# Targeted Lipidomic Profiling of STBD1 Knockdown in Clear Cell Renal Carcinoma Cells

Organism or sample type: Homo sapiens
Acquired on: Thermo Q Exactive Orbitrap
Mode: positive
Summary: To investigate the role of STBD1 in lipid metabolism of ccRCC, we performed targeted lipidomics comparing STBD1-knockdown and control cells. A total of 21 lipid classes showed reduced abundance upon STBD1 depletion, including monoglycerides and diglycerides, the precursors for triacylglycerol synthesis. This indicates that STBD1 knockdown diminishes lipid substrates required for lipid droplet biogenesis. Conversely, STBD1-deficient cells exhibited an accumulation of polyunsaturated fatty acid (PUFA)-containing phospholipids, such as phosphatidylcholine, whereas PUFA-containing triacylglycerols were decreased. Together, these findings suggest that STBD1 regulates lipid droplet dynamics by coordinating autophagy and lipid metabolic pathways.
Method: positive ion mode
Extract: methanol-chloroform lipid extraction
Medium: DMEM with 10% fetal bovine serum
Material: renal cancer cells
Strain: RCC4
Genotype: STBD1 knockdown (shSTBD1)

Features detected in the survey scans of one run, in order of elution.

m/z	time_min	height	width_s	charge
984.4698	7.89	2.5e4	13	-
408.3680	7.89	2.5e4	14	-
666.5341	7.89	2.3e4	13	-
738.5067	7.92	5.3e5	8	1
740.5216	7.92	3.1e5	19	-
854.5125	7.92	2.4e5	10	1
686.5563	7.92	2.2e5	7	1
843.6814	7.92	1.9e5	8	1
1506.0973	7.92	1.5e5	7	1
1528.0779	7.92	1.5e5	7	1
299.2577	7.92	1.3e5	10	-
763.5367	7.92	1.3e5	8	-
829.6653	7.92	1.2e5	7	-
780.5108	7.92	1.2e5	10	-
922.4993	7.92	1.1e5	8	1
668.5457	7.92	1.1e5	7	-
787.6197	7.92	1.0e5	7	1
1550.0598	7.92	1.0e5	7	1
724.5122	7.92	9.5e4	7	-
777.6114	7.92	8.8e4	6	-
848.4954	7.92	8.7e4	10	1
760.4885	7.92	8.6e4	7	-
844.4834	7.92	7.4e4	10	1
916.4817	7.92	5.9e4	10	1
801.6347	7.92	5.5e4	7	-
990.4863	7.92	5.1e4	10	-
424.3630	7.92	5.1e4	19	-
556.4420	7.92	5.1e4	26	-
512.4164	7.92	4.7e4	113	-
502.3163	7.92	4.6e4	21	-
912.4711	7.92	4.3e4	8	-
782.4712	7.92	4.3e4	8	-
226.1797	7.92	4.0e4	23	-
209.1533	7.92	3.9e4	22	-
552.5718	7.92	3.8e4	6	-
658.5097	7.92	3.2e4	26	-
754.5317	7.92	3.0e4	10	-
1561.0632	7.92	3.0e4	7	-
280.2351	7.92	2.7e4	45	-
774.5291	7.92	2.7e4	10	-
